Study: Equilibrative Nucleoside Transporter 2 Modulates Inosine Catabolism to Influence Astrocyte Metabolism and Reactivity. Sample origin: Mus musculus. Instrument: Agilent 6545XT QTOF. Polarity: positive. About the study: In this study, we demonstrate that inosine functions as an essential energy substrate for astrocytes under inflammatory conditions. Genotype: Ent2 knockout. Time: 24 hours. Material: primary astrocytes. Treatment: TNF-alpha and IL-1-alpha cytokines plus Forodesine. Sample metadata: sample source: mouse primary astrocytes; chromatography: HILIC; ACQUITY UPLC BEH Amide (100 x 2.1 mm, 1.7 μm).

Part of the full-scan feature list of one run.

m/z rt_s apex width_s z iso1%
654.331 48 8.9e3 3 1 28
695.357 48 4.0e3 2 1 33
371.100 49 4.6e3 2 1 27
589.326 49 3.0e3 2 1 29
543.342 49 1.9e3 2 - -
434.313 49 4.1e4 2 1 17
491.359 49 2.3e4 2 1 22
463.129 49 4.1e3 2 1 37
223.063 49 3.5e3 3 1 16
297.082 49 2.5e3 3 1 27
531.273 49 2.2e3 2 1 33
554.174 49 2.2e3 3 1 47
502.315 49 1.9e3 2 - -
393.287 50 6.0e5 2 1 20
376.260 50 2.9e5 2 1 16
398.241 50 1.5e4 2 1 20
473.264 50 4.8e3 2 1 31
415.212 50 4.2e4 2 1 16
432.237 50 1.1e4 2 1 22
119.086 50 4.1e3 3 1 11
370.979 51 2.7e3 17 - -
368.982 51 2.6e3 18 - -
721.926 51 2.4e3 8 - -
191.179 51 2.1e3 2 - -
288.289 51 2.0e3 3 - -
487.961 51 1.7e3 12 - -
723.923 51 1.7e3 11 - -
135.017 55 6.1e3 28 - -
428.284 55 2.0e3 2 - -
384.259 55 1.9e3 2 - -
608.383 55 1.7e3 2 - -
472.310 55 1.6e3 2 - -
215.126 56 3.0e3 6 - -
520.332 56 2.5e3 2 - -
564.357 56 2.3e3 2 1 23
476.306 56 2.2e3 2 - -
432.280 56 2.2e3 2 - -
388.254 56 1.9e3 3 - -
273.167 56 1.6e3 2 - -
137.013 56 1.8e3 27 - -
